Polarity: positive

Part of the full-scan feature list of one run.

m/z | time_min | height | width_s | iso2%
846.069 | 3.33 | 4.1e4 | 4 | -
845.963 | 3.34 | 3.9e4 | 2 | -
942.396 | 3.37 | 3.3e4 | 2 | -
214.920 | 3.52 | 1.1e6 | 1 | -
84.960 | 3.52 | 1.0e6 | 1 | -
186.924 | 3.52 | 2.2e5 | 2 | -
232.930 | 3.52 | 1.2e5 | 1 | -
298.044 | 3.52 | 5.3e4 | 1 | -
218.212 | 3.55 | 1.2e5 | 2 | -
712.052 | 3.55 | 5.6e4 | 2 | -
277.192 | 3.55 | 1.6e5 | 2 | -
457.270 | 3.58 | 1.1e5 | 2 | 4
291.209 | 3.60 | 1.2e6 | 2 | 1
695.881 | 3.60 | 9.2e4 | 2 | -
476.908 | 3.60 | 5.0e4 | 2 | -
706.870 | 3.60 | 4.0e4 | 2 | -
714.854 | 3.60 | 3.9e4 | 2 | -
233.080 | 3.62 | 9.9e4 | 2 | -
646.325 | 3.63 | 4.6e4 | 2 | -
646.576 | 3.63 | 7.0e4 | 2 | -
595.348 | 3.73 | 3.8e4 | 2 | 7
97.992 | 3.76 | 5.0e4 | 245 | -
914.495 | 3.77 | 4.4e4 | 2 | -
761.913 | 3.78 | 7.9e4 | 3 | -
914.089 | 3.78 | 7.4e4 | 2 | -
914.297 | 3.78 | 6.6e4 | 2 | -
761.743 | 3.78 | 5.6e4 | 3 | -
913.889 | 3.78 | 5.6e4 | 2 | -
762.251 | 3.78 | 4.6e4 | 2 | -
427.260 | 3.94 | 9.5e4 | 2 | 3
214.919 | 4.01 | 1.0e6 | 1 | -
84.960 | 4.01 | 8.9e5 | 1 | -
232.930 | 4.01 | 1.1e5 | 1 | -
298.044 | 4.01 | 4.5e4 | 2 | -
457.270 | 4.05 | 1.4e5 | 2 | 3
441.275 | 4.20 | 1.8e6 | 2 | 2
463.258 | 4.20 | 1.5e5 | 2 | 3
441.490 | 4.20 | 9.4e4 | 2 | -
441.653 | 4.20 | 3.3e4 | 2 | -
455.290 | 4.26 | 2.0e6 | 2 | 2
455.508 | 4.26 | 9.3e4 | 2 | -
477.272 | 4.26 | 3.4e4 | 2 | -
246.244 | 4.27 | 1.6e5 | 2 | -
435.167 | 4.28 | 1.8e5 | 3 | 47
187.127 | 4.28 | 9.0e4 | 3 | 4
261.110 | 4.32 | 4.2e4 | 3 | -
261.110 | 4.40 | 1.2e5 | 3 | -
214.919 | 4.51 | 1.0e6 | 1 | -
84.960 | 4.51 | 9.1e5 | 1 | -
344.879 | 4.51 | 1.9e5 | 1 | -
232.930 | 4.51 | 1.1e5 | 1 | -
158.154 | 4.66 | 1.2e5 | 3 | -
225.195 | 4.72 | 5.1e4 | 3 | -
274.273 | 4.90 | 6.0e5 | 2 | 1
299.182 | 4.90 | 3.4e4 | 3 | -
142.976 | 4.91 | 3.8e4 | 235 | -
230.246 | 4.92 | 7.2e4 | 2 | -
290.271 | 4.95 | 1.0e5 | 2 | 1
214.919 | 5.01 | 8.9e5 | 1 | -
84.960 | 5.01 | 8.2e5 | 1 | -
186.924 | 5.01 | 1.8e5 | 2 | -
298.044 | 5.01 | 3.3e4 | 2 | -
125.987 | 5.02 | 2.1e5 | 111 | -
200.236 | 5.06 | 6.9e4 | 2 | -
288.287 | 5.09 | 5.9e4 | 1 | -
491.229 | 5.11 | 4.7e4 | 2 | 49
215.158 | 5.11 | 3.9e4 | 3 | -
242.285 | 5.12 | 2.4e5 | 2 | -
230.246 | 5.22 | 3.5e4 | 3 | -
280.263 | 5.32 | 3.6e4 | 3 | -
387.321 | 5.33 | 4.9e4 | 3 | 3
459.245 | 5.45 | 1.1e6 | 3 | 2
475.221 | 5.45 | 2.3e5 | 3 | 7
238.112 | 5.45 | 5.2e4 | 3 | -
459.465 | 5.45 | 5.0e4 | 3 | -
413.337 | 5.49 | 6.6e4 | 2 | 3
302.305 | 5.50 | 5.2e4 | 2 | -
214.919 | 5.51 | 9.6e5 | 1 | -
84.960 | 5.51 | 8.1e5 | 1 | -
232.929 | 5.51 | 9.8e4 | 1 | -
288.197 | 5.57 | 3.6e4 | 3 | 5
354.284 | 5.61 | 1.1e5 | 3 | 2
359.239 | 5.61 | 8.9e4 | 3 | 3
468.310 | 5.62 | 5.6e5 | 2 | 2
337.105 | 5.62 | 4.5e5 | 3 | 1
253.633 | 5.62 | 8.3e4 | 2 | -
104.106 | 5.62 | 7.0e4 | 3 | -
490.290 | 5.62 | 3.8e4 | 2 | -
494.322 | 5.68 | 5.4e4 | 3 | -
228.267 | 5.70 | 5.2e4 | 3 | -
282.281 | 5.72 | 5.0e5 | 3 | -
300.291 | 5.72 | 4.4e4 | 3 | 3
289.143 | 5.74 | 6.7e4 | 2 | -
452.278 | 5.77 | 1.4e5 | 2 | 2
494.326 | 5.80 | 9.5e5 | 3 | 2
266.638 | 5.80 | 1.6e5 | 3 | -
104.106 | 5.80 | 1.0e5 | 5 | -
516.305 | 5.80 | 7.8e4 | 3 | 4
494.549 | 5.80 | 4.6e4 | 2 | -
372.309 | 5.82 | 4.9e4 | 2 | -
